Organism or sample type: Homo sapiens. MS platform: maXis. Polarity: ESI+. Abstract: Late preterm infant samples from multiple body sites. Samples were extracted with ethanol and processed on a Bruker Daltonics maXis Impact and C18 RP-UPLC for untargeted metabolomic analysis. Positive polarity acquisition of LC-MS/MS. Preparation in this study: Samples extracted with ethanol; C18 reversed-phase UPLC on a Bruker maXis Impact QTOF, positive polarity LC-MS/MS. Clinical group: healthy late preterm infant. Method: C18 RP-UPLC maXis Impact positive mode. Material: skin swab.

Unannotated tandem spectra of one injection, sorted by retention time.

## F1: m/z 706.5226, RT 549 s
strong (>30%): 365.1410
medium (5-30%): 87.0450 108.0856 115.0785 117.0920 137.1068 157.1236 175.1368 233.1771 366.1440 384.3344 703.4642 703.5416 704.5528
weak (<5%): 166.1328 357.2666 385.3328 702.9720 703.6385

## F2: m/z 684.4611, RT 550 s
strong (>30%): 684.4614
medium (5-30%): 337.1115 365.1447 366.1440 367.1446 381.3880 645.6378 646.6415 680.9521
weak (<5%): 338.1164 364.3623 382.3963 387.2400 681.4558

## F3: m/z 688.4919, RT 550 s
strong (>30%): 684.9622 685.4597
medium (5-30%): 115.0778 295.0133 337.1089 387.2404 445.2775 661.9536 684.4543 685.9656 686.4702

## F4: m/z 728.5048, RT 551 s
strong (>30%): 728.5054
weak (<5%): 117.0912 157.1030 175.1360 389.2556 447.2987 505.3418 563.3935 564.3953 680.4787 724.9684 725.4951

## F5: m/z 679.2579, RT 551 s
strong (>30%): 337.1081 365.1395
medium (5-30%): 338.1088 366.1437 381.3890 645.6329
weak (<5%): 100.1081 364.3585 367.1494 646.6522 677.4127 677.4557

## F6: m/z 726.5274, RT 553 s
strong (>30%): 117.0924 157.1040 175.1326 186.1230 233.1800 331.2113 337.1075 338.1103 389.2514 447.3004 505.3394 621.4252 679.4514 723.4031 723.4894 723.6150 724.4948
medium (5-30%): 724.3882

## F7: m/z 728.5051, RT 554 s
strong (>30%): 728.5038
weak (<5%): 115.0776 117.0895 157.1045 186.1241 233.1778 337.1059 338.1120 389.2480 447.2972 448.2965 505.3379 563.3847 621.4192 679.4621 725.4414 726.1586 726.5005

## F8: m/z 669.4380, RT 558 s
strong (>30%): 669.4343
medium (5-30%): 325.1985 365.1381 646.4336 647.4429 666.4487 667.4122

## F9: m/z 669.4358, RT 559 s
strong (>30%): 669.4335
medium (5-30%): 337.1078 365.1414 646.4371 646.9242 666.4427 667.4139

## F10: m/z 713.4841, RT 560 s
strong (>30%): 713.4821
medium (5-30%): 87.0454 115.0796 337.1121 389.2559 710.4243 710.4690 711.4349
weak (<5%): 117.0909 157.1247 173.1274 505.3392 561.3658 621.4293 677.4517 690.4855

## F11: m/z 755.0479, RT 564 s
strong (>30%): 117.0934 157.1021 175.1348 186.1235 215.1453 337.1085 389.2563 447.2950 505.3344 563.3754 564.3863 621.4263 622.4348 679.4669 753.4626 753.5049

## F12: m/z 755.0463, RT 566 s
strong (>30%): 175.1332 186.1270 389.2601 447.2939 505.3444 563.3792 621.4207 679.4655 737.5049 753.4895

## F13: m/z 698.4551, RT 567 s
strong (>30%): 698.4569
medium (5-30%): 337.1166
weak (<5%): 401.3651 675.9571

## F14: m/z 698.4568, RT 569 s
strong (>30%): 698.4564
medium (5-30%): 337.1029 365.1411 384.3219 675.4500 675.9536

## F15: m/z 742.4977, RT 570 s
strong (>30%): 742.5022
medium (5-30%): 115.0744 117.0915 173.1164 175.1381 313.1995 389.2530 447.3015 505.3367 563.3867 679.4737
weak (<5%): 157.1115 311.1871 331.2108 503.3268 619.4058 621.4191 677.4559 719.4877

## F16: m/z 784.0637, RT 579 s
strong (>30%): 117.0912 157.1061 157.1235 186.1254 233.1707 337.1056 389.2601 390.2632 447.2958 505.3348 603.4218 621.4294 679.4634 737.5055

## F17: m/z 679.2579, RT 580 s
strong (>30%): 337.1071 365.1385
medium (5-30%): 338.1111 366.1437 367.1458
weak (<5%): 243.0984 677.3878

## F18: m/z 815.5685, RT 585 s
strong (>30%): 815.5671
weak (<5%): 175.1340 186.1238 233.1776 337.1067 389.2562 505.3449 563.3822 679.4694 737.5012 795.5562

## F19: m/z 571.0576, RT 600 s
strong (>30%): 571.0551
medium (5-30%): 337.1080
weak (<5%): 447.2902

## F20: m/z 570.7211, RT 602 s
strong (>30%): 570.7228
medium (5-30%): 249.0642
weak (<5%): 175.0688 203.0955 204.0890 233.1149 261.1314

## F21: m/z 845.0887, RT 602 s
strong (>30%): 845.0895
medium (5-30%): 843.5715
weak (<5%): 117.0924 244.1689 337.1158 389.2575 505.3420 563.3960 621.4260

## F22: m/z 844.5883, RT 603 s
strong (>30%): 844.5854
weak (<5%): 337.1044 505.3385 563.3809 621.4310

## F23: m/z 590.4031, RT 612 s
strong (>30%): 590.4022
weak (<5%): 203.0947 233.1169 587.5608

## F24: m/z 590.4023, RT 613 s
strong (>30%): 590.4039
weak (<5%): 174.0730 175.0720 203.0932 204.0905

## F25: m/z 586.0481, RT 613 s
strong (>30%): 380.2465 389.2538 447.2949 558.0198 586.0481
medium (5-30%): 87.0468 117.0903 155.0786 174.0699 186.1233 203.0910 204.0925 233.1780 261.1374 313.2001 331.2130 342.2216 351.2257 351.7370 371.2466 380.7478 381.2551 409.2689 409.7708 438.2894 439.2910 448.3024 467.3114 496.3350 503.3216 505.3377 525.3495 554.8859 559.0215 563.3835 564.3789

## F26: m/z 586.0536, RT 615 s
strong (>30%): 558.0211 586.0525
medium (5-30%): 117.0919 155.0788 157.1115 174.0725 175.0734 203.0937 232.1149 233.1110 262.1386 313.2019 313.6979 342.2251 351.2280 371.2414 380.2474 389.2527 400.2613 409.2620 409.7660 429.2871 438.2891 438.7873 447.2951 448.2989 467.3122 467.8133 475.9959 487.3218 496.3310 505.3380 545.8706 554.8738 559.0244 563.3778

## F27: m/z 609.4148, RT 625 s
strong (>30%): 609.4171
weak (<5%): 174.0744 175.0718 186.1273 203.0945 232.1161 249.0652 261.1356 313.1996 390.2620 447.2968 505.3372 554.3837

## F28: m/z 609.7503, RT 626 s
strong (>30%): 609.7489
weak (<5%): 115.0748 174.0736 204.0945 232.1150 233.1167 438.2883 447.2997 496.8298 563.3839

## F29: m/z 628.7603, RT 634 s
strong (>30%): 628.7629
weak (<5%): 155.0799 203.0914 233.1163 286.8864 505.3379 513.2573 625.0439

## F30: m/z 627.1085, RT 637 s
strong (>30%): 624.0383
medium (5-30%): 542.0195 623.0348 625.0392
weak (<5%): 115.0805 117.0904 175.0692 175.1324 203.0936 204.0924 232.1192 247.9332 261.1352 351.9584 389.2450 409.7683 413.9724 438.2908 447.2992 467.3218 467.8137 478.0020 478.9839 479.9965 496.8450 505.3450 525.3521 541.0110 560.0258 563.3781 622.0379 623.8920 624.3484 624.3968
